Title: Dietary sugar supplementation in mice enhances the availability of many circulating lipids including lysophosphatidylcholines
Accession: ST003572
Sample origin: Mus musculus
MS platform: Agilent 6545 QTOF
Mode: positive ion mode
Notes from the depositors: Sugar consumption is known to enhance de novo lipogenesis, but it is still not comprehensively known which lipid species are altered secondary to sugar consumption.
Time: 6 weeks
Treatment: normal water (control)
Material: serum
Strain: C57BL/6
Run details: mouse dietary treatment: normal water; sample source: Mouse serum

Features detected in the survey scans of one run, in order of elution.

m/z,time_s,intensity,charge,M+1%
840.5,1042,7.1e2,-,-
783.1,1042,4.7e2,-,-
851.6,1043,9.4e2,-,-
722.5,1043,4.3e2,-,-
687.6,1044,6.4e2,-,-
841.5,1044,4.0e2,-,-
842.5,1044,3.9e2,-,-
958.5,1044,6.8e2,1,48
908.5,1044,3.6e2,-,-
852.6,1044,3.0e2,-,-
867.5,1045,1.5e3,1,51
798.5,1045,1.0e3,1,51
673.5,1045,8.6e2,1,46
700.5,1045,5.8e2,1,56
770.6,1045,3.0e2,-,-
672.4,1045,2.8e2,-,-
711.5,1046,3.1e2,-,-
814.5,1047,1.2e3,1,56
700.5,1047,5.9e2,1,54
1052.5,1047,2.7e2,-,-
808.1,1047,8.4e2,-,-
968.6,1047,5.8e2,-,-
952.6,1047,2.8e2,-,-
807.6,1048,1.2e3,-,-
890.5,1048,9.7e2,1,58
1008.5,1048,9.2e2,1,47
530.4,1048,7.3e2,1,44
892.5,1048,7.3e2,-,-
1030.5,1048,6.6e2,-,-
550.6,1049,1.6e3,1,46
821.6,1049,6.2e2,-,-
822.1,1049,4.0e2,-,-
836.7,1049,3.6e2,-,-
894.6,1049,2.8e2,-,-
1179.7,1049,5.4e2,1,96
1237.9,1049,4.5e2,-,-
716.4,1049,3.8e2,-,-
1620.2,1049,3.7e2,1,126
1031.5,1049,3.7e2,-,-
1238.4,1049,3.6e2,-,-
752.6,1049,3.5e2,-,-
1642.2,1049,3.2e2,-,-
1169.2,1050,5.0e2,-,-
919.6,1050,4.2e2,-,-
969.6,1050,3.0e2,-,-
788.6,1050,8.2e2,-,-
854.6,1050,6.0e2,-,-
775.9,1050,3.5e2,-,-
1169.7,1050,3.3e2,-,-
838.6,1050,7.7e2,-,-
1507.9,1050,3.5e2,-,-
858.6,1051,9.0e2,1,53
1180.2,1051,8.0e2,-,-
814.6,1051,6.9e2,-,-
869.7,1051,4.9e2,-,-
774.9,1051,9.9e2,-,-
726.5,1052,6.4e2,1,53
775.4,1052,6.4e2,-,-
1168.7,1052,4.3e2,-,-
413.4,1052,3.5e2,-,-
1167.2,1053,3.1e2,-,-
704.5,1053,3.0e2,-,-
594.5,1054,5.0e2,-,-
1456.9,1055,1.6e3,1,79
1478.9,1055,1.5e3,1,90
492.4,1055,7.8e2,1,50
761.9,1055,7.1e2,-,-
936.6,1055,4.1e2,-,-
1167.7,1055,2.9e2,-,-
848.6,1056,8.7e2,-,-
637.5,1056,5.8e2,-,-
752.6,1057,3.6e2,-,-
220.9,1057,3.1e2,-,-
429.4,1057,4.3e2,-,-
632.5,1057,3.4e2,-,-
718.5,1057,3.2e2,-,-
772.5,1058,4.9e2,-,-
820.6,1058,7.2e2,1,70
848.6,1058,6.7e2,-,-
750.6,1059,7.2e2,1,61
728.6,1059,1.1e3,1,51
1006.5,1060,7.7e2,1,74
798.1,1060,7.4e2,-,-
1201.4,1060,6.8e2,-,-
1572.2,1060,6.5e2,1,95
919.6,1060,4.0e2,-,-
830.6,1060,4.0e2,-,-
568.4,1060,3.0e2,-,-
984.5,1060,1.2e3,1,52
944.6,1060,8.3e2,-,-
821.1,1060,6.3e2,-,-
1201.9,1061,8.5e2,1,38
797.6,1061,7.8e2,1,55
844.7,1061,7.5e2,1,53
1594.2,1061,7.4e2,1,111
1012.5,1061,3.7e2,-,-
907.6,1061,3.0e2,-,-
934.5,1061,2.9e2,-,-
866.5,1061,1.6e3,1,52
1202.4,1062,6.3e2,-,-
